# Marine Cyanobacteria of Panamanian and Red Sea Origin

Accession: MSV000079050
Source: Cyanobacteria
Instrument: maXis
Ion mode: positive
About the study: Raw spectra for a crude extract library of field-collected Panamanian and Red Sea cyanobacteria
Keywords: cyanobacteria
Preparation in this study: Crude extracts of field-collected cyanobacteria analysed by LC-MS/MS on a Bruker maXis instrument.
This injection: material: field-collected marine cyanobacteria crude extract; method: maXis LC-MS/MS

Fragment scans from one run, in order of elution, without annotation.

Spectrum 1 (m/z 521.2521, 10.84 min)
521.252(100) 493.261(23) 475.250(23) 200.130(22) 494.262(21) 186.117(20) 241.168(17) 519.353(12) 152.127(11) 459.337(10) 187.127(9) 434.246(9) 461.226(9) 185.105(9) 449.230(9) 225.127(8) 518.462(8) 519.474(8) 518.386(8) 453.383(8) 519.438(8) 391.737(7)

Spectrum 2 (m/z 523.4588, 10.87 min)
523.462(100) 225.073(36) 521.255(19) 453.391(16) 183.063(14) 355.212(14) 179.070(14) 241.173(13) 185.111(11) 207.065(11) 152.132(11) 105.069(10) 493.263(10) 281.137(9) 161.060(9) 96.065(9) 411.277(9) 165.052(9) 309.209(9) 106.071(8) 467.340(8) 200.130(8)

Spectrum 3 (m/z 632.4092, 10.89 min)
632.409(100) 251.092(30) 205.086(28) 233.081(21) 572.389(18) 460.272(16) 308.151(15) 187.080(15) 573.399(11) 518.261(11) 209.083(10) 223.094(10) 207.101(9) 407.171(9) 553.372(9) 159.084(9) 629.520(8) 554.388(8) 576.348(8) 235.132(8) 245.126(8) 307.148(8)

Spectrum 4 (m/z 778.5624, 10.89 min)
602.534(100) 778.566(68) 282.280(47) 584.526(35) 603.538(32) 264.269(26) 300.291(24) 566.515(21) 340.279(17) 184.070(13) 239.239(11) 568.519(9) 604.559(9) 283.278(9) 265.253(9) 402.239(9) 776.485(8) 577.405(8) 109.102(8) 775.534(8) 549.503(8) 374.297(7)

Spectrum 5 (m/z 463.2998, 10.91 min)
463.302(100) 351.174(4) 461.468(3) 445.374(3) 385.332(3) 219.096(3) 146.874(3) 372.349(3) 134.094(2) 427.358(2) 461.353(2) 461.320(2) 360.319(2) 270.244(2)

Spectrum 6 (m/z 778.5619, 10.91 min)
602.535(100) 778.567(68) 584.518(49) 282.280(44) 603.535(40) 300.290(28) 264.268(28) 283.280(20) 566.510(20) 252.266(16) 585.530(12) 318.299(12) 567.516(11) 604.543(10) 265.254(10) 266.246(10) 776.479(10) 135.119(10) 761.564(9) 161.131(9) 548.507(9) 326.260(7)

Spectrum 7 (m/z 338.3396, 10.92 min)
338.341(100) 319.297(11) 135.114(9) 336.331(9) 288.843(8) 266.127(7) 323.772(7) 236.103(7) 265.988(7) 156.138(6) 222.232(6) 226.211(5) 301.280(5) 198.180(5) 268.264(5)

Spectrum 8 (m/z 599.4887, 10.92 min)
599.493(100) 213.136(29) 228.162(26) 331.218(13) 227.151(11) 597.424(8) 217.166(7) 221.141(7) 584.469(6) 502.331(6) 597.317(6) 157.100(6) 171.114(6) 493.411(6) 262.239(5) 344.229(5) 111.080(5) 582.449(5) 214.146(5) 289.182(5) 597.505(5) 582.304(5)

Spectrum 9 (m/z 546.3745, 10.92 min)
225.077(100) 546.375(90) 161.060(55) 207.067(53) 179.068(41) 434.247(27) 544.367(26) 185.082(24) 133.064(20) 467.342(20) 491.333(18) 281.145(18) 245.101(18) 489.312(17) 201.070(16) 167.070(16) 377.190(15) 189.055(15) 227.100(15) 139.074(14) 183.063(14) 265.135(13)

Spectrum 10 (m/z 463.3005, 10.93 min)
463.304(100) 351.177(3) 461.486(3) 134.094(2) 361.331(2) 271.190(2) 100.073(2) 351.030(2) 414.354(2) 244.982(2) 122.096(1) 239.105(1) 352.186(1) 183.064(1) 219.093(1) 461.360(1) 242.969(1) 423.324(1) 105.070(1)

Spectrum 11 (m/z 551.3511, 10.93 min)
551.354(100) 549.339(82) 225.074(16) 167.071(13) 207.065(11) 139.075(11) 185.081(9) 133.064(8) 165.057(7) 161.061(6) 121.066(5) 179.066(5) 213.140(5) 267.078(4) 491.338(4) 214.144(4) 197.082(4) 437.221(4) 151.069(4) 283.215(4) 549.242(4) 183.063(4)

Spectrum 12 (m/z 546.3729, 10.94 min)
546.378(100) 185.079(34) 207.063(32) 544.364(27) 434.245(22) 179.069(19) 151.073(17) 167.071(17) 377.194(17) 489.314(17) 226.083(16) 281.134(14) 225.073(14) 183.068(13) 437.206(13) 161.059(12) 355.218(12) 133.063(11) 139.076(11) 180.076(11) 109.066(11) 543.778(11)
